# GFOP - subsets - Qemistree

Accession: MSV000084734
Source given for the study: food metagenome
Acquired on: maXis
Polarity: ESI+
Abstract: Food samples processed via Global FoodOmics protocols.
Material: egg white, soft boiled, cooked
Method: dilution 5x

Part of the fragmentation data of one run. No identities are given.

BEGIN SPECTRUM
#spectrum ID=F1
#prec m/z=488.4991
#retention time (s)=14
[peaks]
(112.8961,100)
(114.8930,39)
(96.9218,14)
(238.8408,10)
(240.8383,8)
(98.9188,6)
(242.9285,6)
(122.9250,5)
(180.0055,5)
(192.9975,5)
(242.8379,5)
(158.9622,4)
(308.8271,3)
END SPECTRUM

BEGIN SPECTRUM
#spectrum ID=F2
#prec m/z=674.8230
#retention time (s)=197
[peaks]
(213.1234,100)
(424.2184,16)
(214.1273,15)
(327.1659,11)
(116.0690,10)
(226.1268,10)
(649.3227,10)
(488.1961,10)
(323.1727,9)
(70.0658,7)
(406.1834,7)
(421.2075,6)
(585.2515,6)
(438.2283,5)
(101.0709,5)
(470.1833,5)
END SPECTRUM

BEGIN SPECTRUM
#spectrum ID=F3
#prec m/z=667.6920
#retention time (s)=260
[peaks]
(622.0284,100)
(171.1149,21)
(623.0269,14)
(634.3539,13)
(199.1080,11)
(634.0168,11)
(70.0647,7)
(598.3550,7)
(348.2176,7)
(540.0099,5)
(333.0528,5)
(634.6802,5)
(477.9745,4)
END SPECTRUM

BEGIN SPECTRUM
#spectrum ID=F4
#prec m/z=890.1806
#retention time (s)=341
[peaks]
(229.1544,100)
(822.5210,67)
(673.9100,55)
(229.1195,39)
(201.1237,37)
(823.5219,36)
(412.2195,34)
(674.4158,33)
(183.1493,24)
(778.9858,22)
(525.3063,21)
(316.1518,21)
(382.2046,21)
(810.4363,19)
(269.1243,17)
(411.7644,17)
(230.1547,16)
(796.4374,15)
(697.3519,14)
(674.9141,14)
(185.0930,14)
(298.1766,13)
(211.1440,13)
(604.8177,12)
(824.5074,11)
(86.0967,11)
(680.3334,11)
(779.4793,11)
(779.9855,11)
(354.2188,10)
(167.0833,10)
(280.1595,10)
(302.1537,10)
(495.2891,10)
(683.3494,10)
(469.2386,9)
END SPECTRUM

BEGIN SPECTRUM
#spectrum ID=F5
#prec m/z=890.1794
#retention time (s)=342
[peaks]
(229.1544,100)
(822.5162,74)
(201.1233,48)
(673.9070,39)
(674.4152,36)
(823.5219,35)
(183.1496,32)
(229.1181,31)
(412.2204,26)
(211.1462,21)
(411.7662,20)
(269.1252,20)
(316.1506,19)
(495.2941,18)
(382.2108,18)
(697.3558,18)
(70.0662,15)
(674.9216,15)
(867.4553,15)
(796.4353,14)
(185.0894,14)
(559.8370,14)
(86.0979,13)
(230.1562,12)
(280.1645,12)
(228.1344,12)
(594.3652,12)
(824.5281,11)
(525.3015,11)
(683.3577,11)
(412.2582,11)
(552.3123,11)
(447.2412,11)
(779.4822,11)
(680.3260,10)
(354.2080,10)
END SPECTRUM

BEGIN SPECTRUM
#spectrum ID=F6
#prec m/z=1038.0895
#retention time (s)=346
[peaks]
(229.1560,100)
(412.2227,16)
(963.5922,14)
(230.1597,13)
(735.4343,11)
(525.3007,11)
(622.3558,9)
(342.2411,9)
(998.4971,8)
(810.4313,8)
(697.3514,8)
(229.1119,7)
(753.4540,7)
(754.4462,6)
(211.1467,5)
(811.4468,5)
(316.1471,5)
(736.4443,4)
(923.4994,4)
(707.4450,4)
(70.0663,4)
(384.2191,4)
(413.2182,4)
(269.1205,4)
(797.4598,4)
(623.3575,4)
(848.5479,4)
(765.9495,3)
(298.1817,3)
(981.4988,3)
(382.2120,3)
(497.3123,3)
(793.4112,3)
(964.5922,3)
END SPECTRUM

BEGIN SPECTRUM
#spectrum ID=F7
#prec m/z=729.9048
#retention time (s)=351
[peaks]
(201.1231,100)
(116.0706,37)
(229.1181,36)
(202.1265,18)
(269.1254,16)
(382.2105,16)
(229.1535,10)
(316.1503,9)
(594.3729,9)
(183.1513,8)
(156.1015,7)
(354.2113,7)
(469.2422,7)
(86.0979,7)
(680.3386,7)
(185.0967,6)
(356.1546,6)
(104.0511,6)
(561.7599,6)
(680.8334,6)
(211.1475,5)
(230.1218,5)
(280.1668,5)
(574.2577,5)
(624.2898,5)
(698.3571,5)
END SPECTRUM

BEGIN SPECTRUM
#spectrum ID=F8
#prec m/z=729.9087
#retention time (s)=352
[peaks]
(201.1248,100)
(229.1185,40)
(116.0720,38)
(269.1251,20)
(183.1482,18)
(86.0979,17)
(70.0662,12)
(211.1421,12)
(157.0991,12)
(229.1522,12)
(202.1259,11)
(183.1108,9)
(535.2908,8)
(382.2177,8)
(354.2167,7)
(595.3784,7)
(316.1464,7)
(666.3380,6)
(594.3718,6)
(104.0519,6)
(574.2480,6)
(156.1022,6)
(560.3282,6)
(356.1599,5)
(317.1562,5)
(666.8354,5)
(185.0941,5)
(509.2629,5)
(532.3016,5)
END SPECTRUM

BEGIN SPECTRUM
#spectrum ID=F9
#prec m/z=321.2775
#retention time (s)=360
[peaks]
(209.1511,100)
(210.1533,14)
(321.2794,13)
(127.0706,8)
(139.0725,6)
END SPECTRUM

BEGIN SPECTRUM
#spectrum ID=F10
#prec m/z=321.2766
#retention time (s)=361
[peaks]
(209.1498,100)
(210.1537,13)
(321.2801,11)
(139.0714,4)
END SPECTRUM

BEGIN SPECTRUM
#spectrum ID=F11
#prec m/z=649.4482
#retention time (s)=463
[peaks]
(649.4510,100)
(133.0850,2)
END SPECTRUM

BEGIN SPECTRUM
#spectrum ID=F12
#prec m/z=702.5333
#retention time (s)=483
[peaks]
(133.0868,100)
(177.1113,52)
(503.3048,49)
(89.0606,36)
(702.5419,25)
(504.3062,13)
(221.1367,11)
(644.0074,7)
(134.0902,7)
(179.1127,6)
(459.2819,6)
(178.1178,6)
(135.1000,4)
END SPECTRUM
